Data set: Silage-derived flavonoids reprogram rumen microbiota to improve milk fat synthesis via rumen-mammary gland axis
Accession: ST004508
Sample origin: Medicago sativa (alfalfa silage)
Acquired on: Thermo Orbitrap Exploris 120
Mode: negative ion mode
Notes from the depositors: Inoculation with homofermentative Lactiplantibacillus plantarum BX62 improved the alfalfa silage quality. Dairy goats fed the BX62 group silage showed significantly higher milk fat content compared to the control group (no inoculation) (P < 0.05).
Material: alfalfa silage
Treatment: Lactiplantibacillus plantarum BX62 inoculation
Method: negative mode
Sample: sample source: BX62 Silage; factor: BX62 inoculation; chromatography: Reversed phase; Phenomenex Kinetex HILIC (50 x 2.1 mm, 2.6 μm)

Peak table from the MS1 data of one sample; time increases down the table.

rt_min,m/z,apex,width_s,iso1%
3.17,667.1864,2.9e6,2,34
3.17,391.1604,2.6e6,8,-
3.17,424.2174,2.4e6,5,-
3.17,643.2378,2.2e6,3,38
3.17,808.2106,1.8e6,2,77
3.17,635.1603,1.8e6,3,-
3.17,315.1439,1.7e6,7,-
3.17,445.1331,1.7e6,6,44
3.17,95.2430,1.5e6,4,-
3.17,857.6767,1.4e6,3,-
3.17,541.1580,1.4e6,3,-
3.17,545.1284,1.3e6,3,-
3.17,435.2948,1.2e6,9,-
3.17,569.2023,1.2e6,3,-
3.17,458.2380,1.1e6,9,-
3.17,793.2067,4.6e6,3,73
3.17,1003.6983,3.9e6,4,188
3.17,247.1541,3.1e6,3,-
3.17,393.0814,2.8e6,3,-
3.17,783.1386,2.5e6,4,43
3.17,295.0812,2.5e6,3,-
3.17,843.2008,2.2e6,3,56
3.17,842.1706,1.6e6,3,70
3.17,725.1442,1.5e6,2,-
3.17,475.1578,1.3e6,2,-
3.17,506.2126,1.2e6,4,-
3.17,377.1446,1.2e6,4,-
3.17,395.1592,9.6e5,2,-
3.18,91.0549,5.0e6,2,-
3.18,391.0655,4.5e6,6,41
3.18,299.0546,3.6e6,4,-
3.18,811.3140,2.9e6,7,-
3.18,619.1934,2.3e6,3,54
3.18,135.0446,2.2e6,4,-
3.18,625.1178,2.0e6,3,-
3.18,779.2892,1.9e6,6,42
3.18,461.1807,1.7e6,2,-
3.18,417.1174,1.0e6,6,-
3.18,630.2440,7.2e6,3,41
3.18,799.1693,5.9e6,4,41
3.18,915.6824,3.3e6,5,60
3.18,263.0550,3.2e6,4,-
3.18,616.1940,1.4e6,5,-
3.18,517.2265,1.3e6,2,-
3.18,671.2157,1.1e6,2,-
3.19,114.0556,4.8e6,176,-
3.19,778.2014,2.6e6,4,86
3.19,406.5905,1.5e6,5,-
3.19,319.0450,1.4e6,5,-
3.19,796.1992,1.3e6,5,-
3.19,177.0187,1.2e6,3,-
3.19,693.1440,1.2e6,3,-
3.19,209.0812,1.0e6,4,-
3.19,597.2848,9.8e5,2,-
3.19,553.2066,4.3e6,3,-
3.19,259.1540,3.1e6,4,-
3.19,282.1418,2.7e6,5,-
3.19,143.0707,2.6e6,2,-
3.19,527.2113,2.2e6,4,-
3.19,350.1444,1.8e6,2,-
3.19,538.2283,1.6e6,3,-
3.19,271.1901,1.2e6,2,-
3.19,450.1790,1.1e6,4,-
3.19,613.2825,1.1e6,1,-
3.20,387.0737,6.4e6,3,28
3.20,437.0499,5.7e6,4,23
3.20,227.1280,5.6e6,3,-
3.20,575.3058,5.4e6,2,26
3.20,331.2114,3.8e6,3,-
3.20,678.1658,3.2e6,4,48
3.20,988.1917,3.2e6,5,77
3.20,475.0869,2.9e6,4,27
3.20,577.2382,2.8e6,3,37
3.20,421.0555,2.8e6,3,-
3.20,314.6182,2.4e6,4,-
3.20,269.1384,1.9e6,3,-
3.20,307.0918,1.7e6,8,-
3.20,839.2012,1.5e6,4,-
3.20,284.1490,1.4e6,3,-
3.20,328.1754,1.2e6,4,-
3.20,271.0604,1.2e6,2,-
3.20,309.1325,1.1e6,6,-
3.20,307.1667,1.0e6,3,-
3.21,511.1153,5.8e6,7,49
3.21,613.2286,3.8e6,3,28
3.21,311.1489,3.7e6,4,-
3.21,703.1338,2.4e6,8,37
3.21,617.2799,1.9e6,3,82
3.21,223.1080,1.3e6,2,-
3.21,706.3211,1.2e6,3,118
3.21,401.1233,1.2e6,4,-
3.21,309.1230,1.0e6,2,-
3.21,551.1900,1.0e6,3,-
3.21,419.0967,3.3e6,4,42
3.21,839.3098,1.3e6,5,-
3.21,531.1702,1.3e6,3,-
3.22,197.1175,6.6e6,3,-
3.22,496.1104,4.7e6,6,72
3.22,406.0888,4.0e6,5,-
3.22,258.1338,3.1e6,3,-
3.22,307.0811,2.9e6,3,-
3.22,262.0712,2.9e6,4,-
3.22,358.1493,2.4e6,4,-
3.22,509.1101,2.1e6,4,60
3.22,342.1540,1.8e6,4,-
3.22,313.1648,1.7e6,5,-
3.22,347.1701,1.4e6,6,-
3.22,679.2587,1.3e6,2,-
3.22,973.6876,1.1e6,6,-
3.22,331.0451,1.1e6,4,-
3.22,653.1501,1.1e6,2,-
3.22,253.1434,1.1e6,5,-
3.22,483.1400,1.0e6,5,-
3.22,344.1700,1.0e6,4,-
3.22,695.2897,1.0e6,5,-
3.22,297.0638,8.1e6,7,11
3.22,373.1488,7.7e6,4,18
3.22,273.1696,4.0e6,10,-
3.22,813.1878,3.5e6,3,38
3.22,403.1388,3.0e6,3,-
3.22,303.0895,2.5e6,3,-
3.22,447.1643,2.2e6,2,-
3.22,787.2063,2.1e6,4,41
3.22,321.1178,2.1e6,6,-
3.22,522.1841,1.7e6,4,49
3.22,812.3180,1.4e6,6,-
3.22,766.1898,1.4e6,5,-
3.22,549.0874,1.2e6,2,-
3.22,356.1699,1.2e6,2,-
3.22,649.2332,1.2e6,6,-
3.22,333.1182,1.1e6,6,-
3.22,393.0992,1.0e6,2,-
3.23,392.1737,5.5e6,3,27
3.23,343.1535,4.1e6,2,28
3.23,294.1335,3.9e6,3,-
3.23,399.1314,2.9e6,4,-
3.23,132.0783,2.5e6,2,-
3.23,619.1646,2.3e6,4,-
3.23,343.0810,2.2e6,4,-
3.23,316.1387,2.2e6,3,-
3.23,207.0654,2.0e6,3,-
3.23,787.2788,1.9e6,2,-
3.23,549.1966,1.8e6,4,-
3.23,346.1680,1.4e6,4,-
3.23,885.1697,1.2e6,6,-
3.24,275.1853,6.1e6,7,18
3.24,341.1016,4.9e6,4,24
3.24,225.1123,3.9e6,3,-
3.24,216.1233,3.5e6,3,-
3.24,648.1544,2.7e6,3,35
3.24,360.2097,2.6e6,13,-
3.24,900.1753,2.6e6,4,79
3.24,77.0393,1.9e6,3,-
3.24,493.1496,1.8e6,2,-
3.24,363.2383,1.8e6,5,-
3.24,672.1494,1.6e6,2,80
3.24,385.0652,1.4e6,3,-
3.24,91.9085,1.3e6,4,-
3.24,71.2460,1.2e6,3,-
3.24,687.1547,9.7e5,3,-
3.24,319.0844,7.2e6,8,17
3.24,269.0444,5.4e6,5,19
3.24,431.1701,2.9e6,4,-
3.24,597.1956,2.5e6,4,-
3.24,769.1594,2.1e6,4,35
3.24,273.0759,2.0e6,3,-
3.24,736.1802,1.5e6,3,-
3.24,265.0709,1.5e6,3,-
3.24,621.0532,1.5e6,4,-
3.24,307.1308,1.4e6,5,-
3.24,306.1182,1.2e6,3,-
3.24,279.0992,1.0e6,3,-
3.25,371.1120,7.9e6,4,22
3.25,384.0759,4.7e6,4,46
3.25,167.0343,4.2e6,3,-
3.25,299.1488,2.9e6,5,-
3.25,489.1385,2.4e6,4,-
3.25,330.1544,1.8e6,3,-
3.25,157.0864,1.5e6,4,-
3.25,705.2519,1.2e6,3,-
3.25,445.0763,1.2e6,4,-
3.25,901.1797,1.1e6,7,-
3.25,331.1389,1.0e6,7,-
3.25,367.2111,9.6e5,2,-
3.25,265.1435,1.8e6,9,-
3.25,409.2351,1.7e6,4,-
3.25,314.1595,1.1e6,3,-
3.25,264.1230,9.7e5,2,-
3.26,494.1051,7.6e6,6,9
3.26,312.1230,5.3e6,3,24
3.26,581.2014,5.1e6,3,32
3.26,257.1385,3.8e6,5,-
3.26,317.1594,3.3e6,5,-
3.26,317.0291,2.9e6,5,-
3.26,409.1753,1.8e6,3,-
3.26,489.1017,1.8e6,4,-
3.26,519.1969,1.4e6,4,-
3.26,315.0135,1.3e6,5,-
3.26,302.1593,1.1e6,3,-
3.26,209.1174,1.0e6,11,-
3.26,665.2788,9.7e5,2,-
3.26,309.1001,9.7e5,4,-
3.26,404.1925,9.6e5,4,-
3.27,391.0836,6.2e6,3,38
3.27,211.0239,5.8e6,3,-
3.27,263.1278,3.2e6,3,-
3.27,801.2218,2.7e6,3,53
3.27,875.3673,2.6e6,4,-
3.27,235.0602,2.5e6,3,-
3.27,151.0394,2.4e6,3,-
3.27,783.1763,2.4e6,4,43
3.27,812.1605,1.8e6,4,87
3.27,670.3115,1.6e6,4,61
3.27,414.2117,1.5e6,3,-
3.27,803.2350,1.3e6,9,-
3.27,264.0630,1.3e6,3,-
3.27,873.3513,1.2e6,3,-
3.27,743.3471,1.1e6,5,-
3.27,817.2169,1.1e6,3,62
3.27,439.1050,1.1e6,3,-
3.27,171.1019,6.7e6,3,10
3.27,449.1649,5.7e6,3,21
3.27,517.2267,5.7e6,3,26
3.27,308.1491,5.3e6,3,16
3.27,289.0343,3.9e6,3,-
3.27,151.0030,2.3e6,3,-
3.27,721.3263,1.9e6,4,89
3.27,307.1541,1.4e6,3,-
3.27,181.0499,1.4e6,6,-
3.27,359.1692,1.2e6,6,-
3.27,337.1072,1.2e6,2,-
3.27,255.1225,9.6e5,9,-
3.27,457.2066,9.6e5,1,-
3.28,306.6206,7.0e6,3,35
3.28,357.1328,3.6e6,3,-
3.28,430.1702,3.6e6,3,-
3.28,494.6072,3.4e6,6,-
3.28,259.0963,2.1e6,4,-
3.28,405.1477,1.7e6,3,-
3.28,537.2103,1.7e6,3,-
3.28,473.1071,1.6e6,4,-
3.28,169.0135,1.3e6,4,-
3.28,650.2270,1.2e6,3,-
3.28,367.1745,1.2e6,2,-
3.28,456.2954,1.1e6,4,-
3.29,145.0864,3.1e6,5,-
3.29,561.1605,1.8e6,3,-
3.29,213.1124,1.6e6,4,-
3.29,534.2479,1.6e6,3,-
3.29,345.0603,1.5e6,3,-
3.29,885.6724,1.4e6,5,-
3.29,876.3716,1.0e6,7,-
3.29,389.1802,9.7e5,3,-
3.29,661.2494,5.7e6,6,-
3.29,607.1647,4.9e6,3,27
3.29,267.1357,2.4e6,3,-
3.29,495.7026,2.4e6,3,51
3.29,390.1579,2.0e6,5,-
3.29,237.0759,1.3e6,5,-
3.29,797.6569,1.3e6,3,-
3.29,525.1383,1.3e6,3,-
3.29,445.1492,1.2e6,3,-
3.29,593.1127,1.2e6,3,-
3.29,407.0980,1.1e6,3,-
3.29,446.1954,1.0e6,2,-
3.29,463.1810,9.8e5,3,-
3.30,267.1592,6.3e6,3,17
3.30,313.0706,6.0e6,3,19
3.30,278.1387,3.3e6,3,-
3.30,125.0966,3.2e6,3,-
3.30,338.1960,2.7e6,3,-
3.30,348.2025,2.3e6,3,-
3.30,247.1541,2.1e6,3,-
3.30,549.1230,1.9e6,3,-
3.30,267.1229,1.8e6,4,-
3.30,200.1285,1.5e6,3,-
3.30,303.2165,1.5e6,5,-
3.30,327.1226,1.3e6,3,-
3.30,640.3005,1.3e6,4,67
3.30,149.0601,1.0e6,2,-
3.30,395.1692,9.6e5,5,-
3.30,399.0920,3.7e6,3,-
3.30,346.0746,1.5e6,3,-
3.30,647.1600,1.2e6,3,-
3.30,663.3164,9.7e5,3,-
3.31,943.1751,5.6e6,5,48
3.31,990.3969,5.6e6,3,65
3.31,183.1019,3.3e6,7,-
3.31,250.1075,3.0e6,3,-
3.31,486.2274,2.7e6,4,58
3.31,268.0578,2.7e6,3,-
3.31,403.1603,1.7e6,4,-
3.31,550.2510,1.7e6,3,72
3.31,179.0706,1.6e6,3,-
3.31,494.6946,1.1e6,3,-
3.31,397.1131,1.1e6,3,-
3.31,333.1076,1.1e6,2,-
3.31,444.1130,9.9e5,4,-
3.31,138.0191,9.7e5,2,-
3.31,289.1645,4.0e6,8,-
3.31,255.1130,3.8e6,3,-
3.31,491.1756,3.2e6,4,25
3.31,367.1019,2.6e6,4,-
3.31,480.1042,2.2e6,6,-
3.31,662.2536,2.2e6,5,-
3.31,343.0469,1.9e6,4,-
3.31,376.0784,1.7e6,4,43
3.31,251.0914,1.4e6,4,-
3.31,297.1121,1.2e6,3,-
3.31,85.6913,1.1e6,3,-
3.32,433.1855,3.6e6,3,25
3.32,662.3135,2.8e6,4,87
3.32,959.2076,1.7e6,5,42
3.32,635.1965,1.4e6,4,-
3.32,587.3415,1.2e6,3,-
3.32,306.1183,1.1e6,3,-
3.32,265.1060,9.6e5,3,-
3.33,655.3056,7.4e6,4,75
3.33,625.2952,5.6e6,3,67
3.33,645.2546,2.2e6,3,34
3.33,225.1486,1.7e6,4,-
3.33,632.3042,1.0e6,4,-
3.33,229.1073,4.9e6,4,-
3.33,113.0603,2.4e6,3,-
3.33,577.1547,2.1e6,4,-
3.33,328.1179,1.6e6,3,-
3.33,535.1793,1.6e6,3,-
3.33,574.2594,1.4e6,3,62
3.33,324.1440,1.3e6,6,-
3.34,225.0430,4.2e6,11,-
3.34,283.1176,2.7e6,4,-
3.34,377.0861,2.2e6,3,-
3.34,774.2265,1.5e6,4,-
3.34,628.2638,1.4e6,3,50
3.34,387.1434,1.4e6,2,-
3.34,207.0655,1.3e6,3,-
3.34,573.2720,1.3e6,3,-
3.34,477.2216,1.1e6,2,-
3.34,141.0161,1.0e6,15,-
3.34,179.1070,9.9e5,3,-
3.35,567.2709,6.2e6,3,56
3.35,338.0708,5.8e6,3,39
3.35,465.1963,3.6e6,3,24
3.35,507.1280,2.5e6,3,-
3.35,597.7839,1.6e6,5,52
3.35,501.2316,1.4e6,3,-
3.35,220.0969,1.3e6,2,-
3.35,579.1848,1.0e6,3,-
3.35,677.1491,6.0e6,4,32
3.35,379.1877,4.5e6,8,31
3.35,425.1106,2.7e6,8,-
3.35,448.2111,2.3e6,3,-
3.35,309.1332,1.6e6,3,-
3.35,623.2700,1.2e6,5,-
3.35,333.1910,1.2e6,4,-
3.35,525.1130,1.1e6,6,-
3.35,391.5673,1.1e6,5,-
3.35,728.3335,1.1e6,3,100
3.36,287.1853,3.5e6,7,-
3.36,687.2479,2.2e6,4,-
3.36,219.1382,1.9e6,3,-
3.36,638.3218,1.8e6,2,91
3.36,637.1758,1.7e6,3,-
3.36,950.3396,1.5e6,2,88
3.36,687.4301,1.3e6,8,-
3.36,323.1852,1.0e6,6,-
3.36,659.2441,9.9e5,3,-
3.36,404.1911,9.7e5,4,-
3.36,241.1072,8.2e6,3,13
3.36,406.2067,5.2e6,6,18
3.36,634.2308,3.5e6,3,37
3.36,493.2351,3.3e6,3,62
3.36,357.1906,2.1e6,17,-
3.36,171.0656,2.1e6,5,-
3.36,153.0915,1.7e6,3,-
3.36,443.1362,1.6e6,6,-
3.36,1023.3493,1.6e6,2,90
3.36,420.1680,1.5e6,7,-
3.36,375.1656,1.5e6,6,-
3.36,181.0135,1.3e6,4,-
3.36,890.3377,1.2e6,2,78
3.36,1026.5303,1.2e6,2,108
3.36,421.0761,1.2e6,9,-
3.36,393.2397,1.0e6,3,-
3.37,569.2468,5.6e6,3,59
3.37,445.1854,5.5e6,3,30
3.37,464.0945,5.3e6,5,17
3.37,298.6232,4.7e6,3,38
3.37,850.8891,4.7e6,3,129
3.37,533.0925,4.4e6,3,33
3.37,596.2740,4.4e6,4,68
3.37,767.1440,4.1e6,6,37
3.37,581.2687,3.7e6,3,57
3.37,320.0996,3.5e6,3,34
3.37,256.1180,2.8e6,3,-
3.37,675.2838,2.3e6,3,72
3.37,1088.5206,1.9e6,2,113
3.37,489.1020,1.7e6,4,-
3.37,325.1284,1.5e6,4,-
3.37,544.2505,1.5e6,3,59
